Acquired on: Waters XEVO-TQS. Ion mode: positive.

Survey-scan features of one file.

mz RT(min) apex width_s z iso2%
163.289 0.32 8.8e6 32 - -
367.529 0.37 7.7e6 13 - -
368.554 0.42 8.2e6 35 - -
184.347 0.42 8.2e6 35 - -
388.715 0.42 8.0e6 38 - -
168.858 0.47 8.7e6 41 - -
162.265 0.53 8.4e6 32 - -
367.977 0.53 8.1e6 32 - -
184.283 0.53 7.9e6 28 - -
364.841 0.53 7.7e6 22 - -
201.180 0.74 7.9e6 32 - -
140.247 0.74 7.3e6 28 - -
141.527 0.79 9.2e6 98 - -
386.987 0.79 8.7e6 38 - -
332.327 0.79 8.5e6 19 - -
144.920 0.84 1.0e7 28 - -
144.792 0.84 9.2e6 54 - -
352.872 0.84 9.1e6 32 - -
145.048 0.84 8.7e6 32 - -
144.600 0.84 8.2e6 22 - -
145.112 0.84 7.7e6 28 - -
216.605 1.11 8.2e6 9 - -
215.133 1.16 7.8e6 85 - -
241.247 1.21 1.2e7 73 - -
207.581 1.21 1.1e7 66 - -
167.321 1.21 1.1e7 41 - -
222.430 1.21 1.0e7 41 - -
224.862 1.21 9.4e6 82 - -
364.585 1.21 8.6e6 38 - -
233.183 1.21 8.5e6 76 - -
346.152 1.21 7.9e6 13 - -
346.088 1.27 1.3e7 19 - -
351.720 1.27 1.2e7 32 - -
104.852 1.27 1.2e7 66 - -
350.120 1.27 1.2e7 28 - -
350.696 1.27 1.2e7 38 - -
351.912 1.27 1.1e7 16 - -
350.760 1.27 1.1e7 44 - -
350.888 1.27 1.1e7 35 - -
386.731 1.27 1.1e7 63 - -
348.520 1.27 1.1e7 44 - -
348.136 1.27 1.1e7 41 - -
348.456 1.27 1.1e7 38 - -
348.584 1.27 1.1e7 47 - -
351.464 1.27 1.1e7 16 - -
348.712 1.27 1.1e7 38 - -
224.926 1.27 1.1e7 85 - -
351.400 1.27 1.0e7 13 - -
352.040 1.27 1.0e7 13 - -
242.527 1.27 1.0e7 73 - -
348.968 1.27 1.0e7 47 - -
351.976 1.27 1.0e7 28 - -
350.824 1.27 9.9e6 38 - -
240.415 1.27 9.9e6 16 - -
386.411 1.27 9.8e6 19 - -
141.719 1.27 9.8e6 82 - -
386.475 1.27 9.8e6 28 - -
233.119 1.27 9.8e6 76 - -
388.651 1.27 9.7e6 25 - -
351.336 1.27 9.6e6 16 - -
388.907 1.27 9.5e6 38 - -
352.808 1.27 9.5e6 60 - -
350.504 1.27 9.4e6 25 - -
386.603 1.27 9.3e6 35 - -
119.510 1.27 9.3e6 41 - -
352.616 1.27 9.2e6 35 - -
185.243 1.27 9.2e6 19 - -
243.167 1.27 9.2e6 70 - -
348.648 1.27 9.1e6 44 - -
226.910 1.27 9.1e6 73 - -
104.532 1.27 9.1e6 22 - -
352.488 1.27 8.7e6 38 - -
350.952 1.27 8.6e6 32 - -
224.478 1.27 8.3e6 25 - -
352.680 1.27 8.1e6 41 - -
367.593 1.27 7.9e6 19 - -
105.172 1.27 7.9e6 19 - -
390.635 1.27 7.7e6 19 - -
162.457 1.27 7.6e6 35 - -
211.037 1.27 7.5e6 63 - -
390.763 1.27 6.9e6 13 - -
348.776 1.32 1.1e7 47 - -
350.568 1.32 1.0e7 41 - -
386.859 1.32 1.0e7 41 - -
186.203 1.32 1.0e7 73 - -
386.667 1.32 9.4e6 60 - -
123.734 1.32 9.2e6 57 - -
209.245 1.32 9.1e6 22 - -
388.587 1.32 8.7e6 25 - -
352.744 1.32 8.2e6 57 - -
368.617 1.32 8.2e6 35 - -
122.198 1.32 8.0e6 41 - -
350.440 1.32 7.4e6 16 - -
352.936 1.32 7.2e6 63 - -
168.794 1.37 8.7e6 28 - -
352.552 1.37 8.7e6 22 - -
352.872 1.37 8.4e6 32 - -
386.539 1.37 8.4e6 57 - -
168.922 1.37 8.4e6 32 - -
367.657 1.37 8.0e6 28 - -
